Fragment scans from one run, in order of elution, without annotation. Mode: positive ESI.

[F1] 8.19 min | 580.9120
Moderate (8-33%)	183.115; 193.134; 263.226
Intense (above 33% of base peak)	233.179; 366.333; 367.348; 389.247; 447.290; 448.301; 505.333

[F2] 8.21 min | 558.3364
Moderate (8-33%)	179.081; 241.144; 333.154; 335.166; 344.219; 385.210; 502.336
Intense (above 33% of base peak)	239.140; 240.147; 343.204

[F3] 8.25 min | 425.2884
Moderate (8-33%)	226.938; 234.953; 247.969; 289.213; 396.333; 405.298; 409.322; 422.299; 423.318
Intense (above 33% of base peak)	425.284

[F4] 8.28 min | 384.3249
Moderate (8-33%)	173.135; 213.171; 302.246
Intense (above 33% of base peak)	187.148; 243.170; 300.233; 326.249; 342.281; 382.311; 384.330

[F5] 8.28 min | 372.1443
Faint (below 8%)	166.985; 203.177; 330.318; 370.338
Moderate (8-33%)	317.092; 318.076; 319.082; 372.143
Intense (above 33% of base peak)	260.023; 316.083

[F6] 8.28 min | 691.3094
Faint (below 8%)	184.077; 235.215; 307.274; 309.281; 355.241; 575.496; 615.255; 625.327; 635.402
Intense (above 33% of base peak)	691.313

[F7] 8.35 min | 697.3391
Faint (below 8%)	393.085; 526.183
Moderate (8-33%)	525.179; 583.242; 638.304; 660.288
Intense (above 33% of base peak)	581.241; 582.241; 637.303; 659.283

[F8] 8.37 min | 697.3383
Faint (below 8%)	526.177; 583.243; 660.282
Moderate (8-33%)	393.080; 525.180; 582.245; 638.313
Intense (above 33% of base peak)	581.241; 637.305; 659.286

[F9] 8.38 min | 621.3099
Faint (below 8%)	273.254; 285.149; 343.052; 540.004; 618.575; 619.547
Moderate (8-33%)	433.154; 565.244; 566.248
Intense (above 33% of base peak)	621.309

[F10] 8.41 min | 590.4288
Intense (above 33% of base peak)	177.051; 189.130; 233.170; 361.975; 470.324; 530.342; 531.354; 532.360; 588.341; 588.409

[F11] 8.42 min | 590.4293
Moderate (8-33%)	184.118; 198.192; 233.172; 309.228; 367.267; 399.398; 588.412
Intense (above 33% of base peak)	530.343; 569.528; 587.414

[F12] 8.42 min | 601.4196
Moderate (8-33%)	233.167; 331.202; 371.232; 448.294; 543.378; 563.372
Intense (above 33% of base peak)	389.244; 447.295; 505.330; 506.339

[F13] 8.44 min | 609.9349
Intense (above 33% of base peak)	177.058; 347.193; 367.192; 399.401; 447.288; 448.288; 505.337; 563.378; 607.360; 608.356

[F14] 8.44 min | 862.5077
Moderate (8-33%)	600.507; 622.478; 746.478; 747.486; 806.561
Intense (above 33% of base peak)	262.048; 621.480; 745.478; 804.550; 805.550

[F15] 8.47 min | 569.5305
Moderate (8-33%)	212.144; 285.180; 295.188; 313.200; 333.248; 502.323; 551.525
Intense (above 33% of base peak)	331.213; 368.359; 569.529

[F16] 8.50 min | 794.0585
Moderate (8-33%)	577.523; 599.510; 621.479; 622.481; 746.480; 783.569; 790.530
Intense (above 33% of base peak)	184.072; 745.480; 782.567

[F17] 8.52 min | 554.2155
Moderate (8-33%)	225.042; 225.090; 240.147; 266.996; 285.006; 303.017
Intense (above 33% of base peak)	223.064; 239.142; 299.059; 355.068

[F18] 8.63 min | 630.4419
Intense (above 33% of base peak)	233.170; 295.197; 335.220; 351.224; 389.252; 447.294; 450.304; 505.335; 527.062; 563.377

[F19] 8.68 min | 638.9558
Intense (above 33% of base peak)	331.210; 389.251; 419.754; 447.297; 505.345; 506.346; 563.383; 621.409; 636.413; 637.367

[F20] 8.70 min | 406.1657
Faint (below 8%)	257.148
Moderate (8-33%)	183.115; 231.051; 239.110; 263.236; 297.134; 309.299; 360.318; 406.166
Intense (above 33% of base peak)	239.179

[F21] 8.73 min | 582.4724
Faint (below 8%)	239.107; 281.036; 312.297; 364.172; 394.368; 522.413; 582.476
Moderate (8-33%)	311.291; 369.355
Intense (above 33% of base peak)	368.353

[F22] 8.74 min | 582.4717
Faint (below 8%)	223.145; 265.110; 312.300; 365.095; 394.366; 471.135
Moderate (8-33%)	311.296; 369.350; 582.467
Intense (above 33% of base peak)	368.351

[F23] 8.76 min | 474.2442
Moderate (8-33%)	173.136; 223.118; 240.084; 327.198; 362.181; 419.201; 420.184; 474.247
Intense (above 33% of base peak)	191.142; 418.180

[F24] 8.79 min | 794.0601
Moderate (8-33%)	185.082; 574.518; 578.529; 599.505; 621.487; 745.467; 783.566
Intense (above 33% of base peak)	184.074; 780.551; 782.569

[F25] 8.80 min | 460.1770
Faint (below 8%)	195.121; 294.191; 358.112; 404.122
Moderate (8-33%)	209.131; 238.127; 293.192; 356.108; 357.112
Intense (above 33% of base peak)	237.127

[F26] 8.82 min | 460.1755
Moderate (8-33%)	210.140; 216.150; 222.104; 235.106; 238.133; 356.114; 357.117
Intense (above 33% of base peak)	209.133; 237.129; 293.190

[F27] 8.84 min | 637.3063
Faint (below 8%)	361.184; 362.197; 417.238; 449.155; 469.107; 635.397
Moderate (8-33%)	337.024; 473.298
Intense (above 33% of base peak)	393.088; 637.304

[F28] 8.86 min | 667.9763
Moderate (8-33%)	234.177; 506.333; 665.402
Intense (above 33% of base peak)	233.173; 331.212; 389.250; 447.284; 505.333; 563.379; 621.417

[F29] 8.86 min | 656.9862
Moderate (8-33%)	331.207; 367.271; 639.324
Intense (above 33% of base peak)	291.212; 389.250; 447.292; 505.340; 563.387; 637.305; 638.304

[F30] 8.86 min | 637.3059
Moderate (8-33%)	228.088; 294.283; 337.020; 417.243; 449.151; 473.307; 581.229; 635.456
Intense (above 33% of base peak)	393.089; 637.301

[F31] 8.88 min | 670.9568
Moderate (8-33%)	233.191; 447.298; 504.327; 505.335; 506.340; 563.373; 576.483; 621.416
Intense (above 33% of base peak)	575.501; 670.958

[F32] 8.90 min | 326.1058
Faint (below 8%)	201.851
Moderate (8-33%)	165.976; 167.987; 200.969; 201.956; 237.101; 240.159; 243.261
Intense (above 33% of base peak)	199.965; 242.247

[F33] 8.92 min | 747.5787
Moderate (8-33%)	272.261; 276.265; 548.495; 566.509; 602.519; 605.542
Intense (above 33% of base peak)	184.073; 294.283; 603.532; 604.536

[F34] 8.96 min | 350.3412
Moderate (8-33%)	179.084; 194.198; 197.170; 210.180; 227.223; 233.229; 242.196; 250.259
Intense (above 33% of base peak)	251.238; 350.344

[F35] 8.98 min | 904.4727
Moderate (8-33%)	283.997; 306.974; 336.223; 467.415; 502.336; 616.356; 759.440; 760.469
Intense (above 33% of base peak)	305.978; 904.474

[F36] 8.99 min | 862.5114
Moderate (8-33%)	283.015; 599.506; 600.499; 601.518; 605.548
Intense (above 33% of base peak)	621.483; 745.476; 746.481; 804.552; 805.555

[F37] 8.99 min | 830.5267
Moderate (8-33%)	229.142; 413.232; 576.509; 599.487; 627.294; 641.346; 814.502
Intense (above 33% of base peak)	575.504; 659.358; 813.503

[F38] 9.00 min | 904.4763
Moderate (8-33%)	184.076; 220.034; 288.990; 306.979; 311.986; 625.238; 759.465; 803.534
Intense (above 33% of base peak)	305.979; 904.479

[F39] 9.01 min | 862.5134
Moderate (8-33%)	603.540; 622.498; 747.502; 806.575
Intense (above 33% of base peak)	599.502; 621.494; 745.472; 746.474; 804.548; 805.558

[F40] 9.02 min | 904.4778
Faint (below 8%)	273.182; 518.326; 652.104; 786.477
Moderate (8-33%)	306.987; 502.319; 575.507; 603.525
Intense (above 33% of base peak)	305.982; 904.470

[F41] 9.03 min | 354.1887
Faint (below 8%)	182.063; 187.153; 268.072; 269.088; 283.099; 311.092; 330.108
Moderate (8-33%)	228.050; 229.052
Intense (above 33% of base peak)	354.187

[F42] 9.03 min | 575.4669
Intense (above 33% of base peak)	195.066; 197.080; 223.064; 241.069; 252.271; 263.233; 354.123; 390.197; 457.363; 466.144

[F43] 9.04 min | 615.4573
Moderate (8-33%)	250.147; 296.213; 335.222; 337.228; 344.201; 599.468; 600.465
Intense (above 33% of base peak)	295.204; 343.207; 615.452

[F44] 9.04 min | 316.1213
Faint (below 8%)	217.028; 232.049; 238.137; 300.091
Moderate (8-33%)	196.083; 197.084; 261.062
Intense (above 33% of base peak)	260.058; 262.056; 316.123

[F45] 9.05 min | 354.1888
Faint (below 8%)	166.985; 229.050; 241.163; 241.193; 269.087; 318.136
Moderate (8-33%)	268.078; 283.102
Intense (above 33% of base peak)	228.046; 354.188

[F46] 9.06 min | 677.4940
Intense (above 33% of base peak)	233.175; 235.010; 241.213; 323.162; 349.049; 576.505; 577.519; 660.275; 674.452; 675.457

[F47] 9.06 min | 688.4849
Moderate (8-33%)	255.157; 679.455; 685.445
Intense (above 33% of base peak)	233.172; 389.248; 447.288; 448.293; 563.373; 575.501; 686.444

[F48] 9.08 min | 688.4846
Intense (above 33% of base peak)	233.170; 291.217; 389.257; 390.244; 409.258; 447.292; 505.327; 575.499; 576.503; 661.445

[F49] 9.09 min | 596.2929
Faint (below 8%)	267.265; 303.029; 346.278; 349.224; 393.308; 441.225; 481.238; 486.401; 497.278
Intense (above 33% of base peak)	596.293

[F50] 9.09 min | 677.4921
Moderate (8-33%)	184.079; 233.174; 249.074; 379.337; 616.384; 617.407; 619.396; 674.451; 675.454
Intense (above 33% of base peak)	338.340

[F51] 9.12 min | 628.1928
Moderate (8-33%)	225.044; 266.998; 300.060; 356.066; 357.071
Intense (above 33% of base peak)	223.061; 285.007; 299.060; 355.066; 359.029

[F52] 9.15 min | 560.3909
Faint (below 8%)	277.160; 449.276; 450.273; 501.391; 502.353
Moderate (8-33%)	446.250; 500.363; 558.373
Intense (above 33% of base peak)	448.265; 560.387

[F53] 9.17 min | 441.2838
Faint (below 8%)	175.109; 273.996; 311.134; 317.246
Moderate (8-33%)	278.161; 296.175; 297.167
Intense (above 33% of base peak)	179.053; 277.166; 295.172

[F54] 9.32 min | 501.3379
Moderate (8-33%)	193.104; 281.156; 337.212; 445.284; 446.275
Intense (above 33% of base peak)	175.111; 191.144; 251.049; 371.203; 501.338

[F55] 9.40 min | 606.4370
Moderate (8-33%)	187.147; 235.134; 258.147; 322.164; 380.205; 494.310
Intense (above 33% of base peak)	276.155; 295.203; 336.181; 606.436

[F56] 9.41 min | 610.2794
Faint (below 8%)	189.124; 217.158; 281.151; 289.077; 443.289; 554.211
Moderate (8-33%)	296.211; 356.111; 610.275
Intense (above 33% of base peak)	295.205

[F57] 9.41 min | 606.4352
Moderate (8-33%)	217.118; 235.133; 258.147; 322.164; 336.186; 364.172; 494.308; 606.433
Intense (above 33% of base peak)	276.160; 295.206

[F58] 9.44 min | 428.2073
Faint (below 8%)	299.242
Moderate (8-33%)	261.022; 318.087; 373.143; 374.141
Intense (above 33% of base peak)	191.144; 260.019; 316.080; 372.143; 428.205

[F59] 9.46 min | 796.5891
Faint (below 8%)	184.126; 575.509; 589.515; 597.486; 599.518; 600.507; 601.514; 736.509
Moderate (8-33%)	184.071
Intense (above 33% of base peak)	796.591

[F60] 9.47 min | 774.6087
Moderate (8-33%)	185.076; 259.243; 276.269; 277.251; 294.281; 300.289; 558.522; 576.534
Intense (above 33% of base peak)	184.073; 575.507

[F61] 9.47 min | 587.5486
Faint (below 8%)	211.147; 233.112; 315.086; 419.126; 422.295; 532.426; 585.395
Moderate (8-33%)	335.227; 418.127
Intense (above 33% of base peak)	587.543

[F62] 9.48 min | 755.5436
Moderate (8-33%)	186.119; 233.174; 389.247; 505.339; 575.503; 613.558; 621.421; 622.432; 694.512
Intense (above 33% of base peak)	184.074

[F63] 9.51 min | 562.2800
Faint (below 8%)	189.128; 233.154; 395.292; 506.216
Moderate (8-33%)	248.208; 282.277; 310.312; 356.114; 562.280
Intense (above 33% of base peak)	247.205

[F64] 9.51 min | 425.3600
Faint (below 8%)	220.184; 243.102; 298.815; 299.165; 315.186; 355.230
Moderate (8-33%)	314.185; 316.080; 372.144
Intense (above 33% of base peak)	425.360

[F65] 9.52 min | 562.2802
Faint (below 8%)	189.127; 233.154; 310.309; 395.296; 506.218
Moderate (8-33%)	248.209; 282.278; 356.113; 562.279
Intense (above 33% of base peak)	247.205

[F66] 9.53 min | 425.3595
Moderate (8-33%)	191.140; 228.147; 260.015; 311.128; 314.193; 315.192; 372.146; 409.305; 423.391
Intense (above 33% of base peak)	425.358

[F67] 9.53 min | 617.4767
Faint (below 8%)	221.122; 498.206; 615.445; 615.555
Moderate (8-33%)	209.115; 236.136; 317.209; 335.218; 336.223
Intense (above 33% of base peak)	617.471

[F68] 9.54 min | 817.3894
Faint (below 8%)	184.099; 602.521; 605.533; 651.378
Moderate (8-33%)	604.536; 650.389; 650.434
Intense (above 33% of base peak)	603.533; 649.392; 817.388

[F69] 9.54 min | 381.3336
Moderate (8-33%)	235.141; 264.169; 267.106; 320.143; 378.221; 381.329
Intense (above 33% of base peak)	321.150; 364.208; 365.196; 379.226

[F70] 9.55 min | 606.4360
Faint (below 8%)	388.281
Moderate (8-33%)	304.153; 323.174; 434.290; 435.296; 546.412; 547.415; 606.434
Intense (above 33% of base peak)	276.160; 322.164

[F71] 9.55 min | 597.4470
Faint (below 8%)	184.886; 309.071; 481.263; 534.370; 563.431; 594.591
Moderate (8-33%)	318.206; 319.208
Intense (above 33% of base peak)	317.208; 597.446

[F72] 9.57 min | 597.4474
Moderate (8-33%)	310.302; 318.212; 319.222; 320.223; 369.138; 389.247; 594.407; 595.402
Intense (above 33% of base peak)	317.206; 597.451

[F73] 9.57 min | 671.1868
Moderate (8-33%)	239.091; 287.001; 295.205; 341.016; 396.275; 399.261; 576.503
Intense (above 33% of base peak)	504.202; 505.211; 575.503

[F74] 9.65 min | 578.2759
Moderate (8-33%)	194.090; 208.143; 300.055; 318.234; 513.459; 523.209; 524.210
Intense (above 33% of base peak)	207.139; 356.112; 522.212

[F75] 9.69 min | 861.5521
Moderate (8-33%)	416.174; 472.238; 528.302; 563.232; 581.237; 619.289; 861.554
Intense (above 33% of base peak)	415.175; 471.237; 527.302

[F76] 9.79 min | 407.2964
Faint (below 8%)	185.130; 243.173
Moderate (8-33%)	187.117; 188.119; 189.130; 222.105; 229.161; 333.231; 407.295
Intense (above 33% of base peak)	221.099

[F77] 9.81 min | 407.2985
Moderate (8-33%)	179.054; 188.106; 222.102; 229.193; 258.201; 277.161; 333.227; 350.274; 351.242
Intense (above 33% of base peak)	221.099

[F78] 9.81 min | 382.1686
Faint (below 8%)	166.985; 168.989; 200.098; 282.226; 364.160; 380.312
Moderate (8-33%)	200.970; 201.964; 297.298
Intense (above 33% of base peak)	199.966

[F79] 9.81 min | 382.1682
Faint (below 8%)	175.031; 184.125; 250.051; 298.317; 310.324; 366.128
Moderate (8-33%)	166.982; 200.968; 201.962
Intense (above 33% of base peak)	199.966

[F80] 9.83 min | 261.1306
Faint (below 8%)	245.039
Moderate (8-33%)	185.048; 185.109; 198.112; 216.121; 218.189; 243.151; 258.198
Intense (above 33% of base peak)	261.130

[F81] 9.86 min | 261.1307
Moderate (8-33%)	174.087; 210.882; 215.886; 218.128; 220.104
Intense (above 33% of base peak)	261.129

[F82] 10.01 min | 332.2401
Faint (below 8%)	185.070; 205.100; 258.119; 284.148; 330.280
Intense (above 33% of base peak)	332.240

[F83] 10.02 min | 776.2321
Moderate (8-33%)	223.063; 225.043; 341.017; 356.071; 357.070; 429.088
Intense (above 33% of base peak)	184.073; 299.061; 355.069; 359.028

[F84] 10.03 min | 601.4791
Faint (below 8%)	199.036; 259.204; 264.114; 322.251; 323.245; 325.267; 461.341; 599.460
Moderate (8-33%)	321.237
Intense (above 33% of base peak)	601.477

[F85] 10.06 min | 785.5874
Faint (below 8%)	186.077; 574.493; 575.492
Moderate (8-33%)	185.077; 573.486
Intense (above 33% of base peak)	184.073

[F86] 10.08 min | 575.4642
Faint (below 8%)	185.129; 216.176; 237.128; 378.317; 391.211; 430.422; 557.278
Moderate (8-33%)	320.228
Intense (above 33% of base peak)	319.224; 575.465

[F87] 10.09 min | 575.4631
Faint (below 8%)	167.993; 191.145; 193.157; 231.216; 290.144; 300.107; 318.172; 320.227
Moderate (8-33%)	319.225
Intense (above 33% of base peak)	575.465

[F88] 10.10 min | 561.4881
Faint (below 8%)	245.221; 265.252; 280.234; 326.163; 559.511
Moderate (8-33%)	250.249; 263.251; 280.263; 281.265
Intense (above 33% of base peak)	262.252

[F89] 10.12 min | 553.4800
Moderate (8-33%)	173.136; 243.224; 279.232; 285.009; 299.059; 315.145; 501.345; 550.633; 551.645
Intense (above 33% of base peak)	191.144

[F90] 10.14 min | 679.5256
Moderate (8-33%)	297.272; 392.266; 437.331; 551.326; 607.396
Intense (above 33% of base peak)	335.198; 353.206; 391.257; 465.333; 595.471

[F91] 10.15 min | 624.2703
Faint (below 8%)	362.041; 513.148; 622.036
Moderate (8-33%)	361.138; 417.202; 512.145; 569.212; 570.208
Intense (above 33% of base peak)	568.209; 624.272

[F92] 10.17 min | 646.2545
Faint (below 8%)	303.231; 305.153
Moderate (8-33%)	177.087; 276.160; 286.146; 304.158; 378.229; 406.221; 643.499
Intense (above 33% of base peak)	646.252

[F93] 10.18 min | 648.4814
Faint (below 8%)	245.119; 276.167; 416.286
Moderate (8-33%)	190.120; 286.144; 304.155; 322.168; 378.230; 406.227
Intense (above 33% of base peak)	646.256

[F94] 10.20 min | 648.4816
Moderate (8-33%)	245.116; 286.148; 287.150; 304.164; 322.156; 378.234; 406.228; 434.283; 462.282
Intense (above 33% of base peak)	646.256

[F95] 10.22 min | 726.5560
Intense (above 33% of base peak)	211.058; 228.088; 239.095; 246.150; 290.141; 336.139; 470.347; 554.408; 624.265; 667.527

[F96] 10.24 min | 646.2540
Faint (below 8%)	190.118; 245.117; 304.154; 305.162; 322.161; 350.160; 434.284; 490.342
Moderate (8-33%)	286.141
Intense (above 33% of base peak)	646.254

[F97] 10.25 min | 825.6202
Faint (below 8%)	350.168; 353.183; 823.563
Moderate (8-33%)	306.167; 332.148; 335.165; 352.179; 464.294; 599.504
Intense (above 33% of base peak)	334.165

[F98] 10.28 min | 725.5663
Moderate (8-33%)	206.145; 220.134; 237.078; 312.137; 495.261; 561.274
Intense (above 33% of base peak)	290.135; 294.134; 295.131; 560.263

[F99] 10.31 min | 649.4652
Faint (below 8%)	338.284; 339.293; 477.332; 646.258
Moderate (8-33%)	213.077; 535.330; 537.340; 589.434; 647.447
Intense (above 33% of base peak)	649.464

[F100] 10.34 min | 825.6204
Moderate (8-33%)	306.172; 323.202; 509.263; 530.374; 566.335; 755.511
Intense (above 33% of base peak)	334.164; 352.178; 473.303; 529.368

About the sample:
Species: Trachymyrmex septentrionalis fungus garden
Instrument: maXis
Run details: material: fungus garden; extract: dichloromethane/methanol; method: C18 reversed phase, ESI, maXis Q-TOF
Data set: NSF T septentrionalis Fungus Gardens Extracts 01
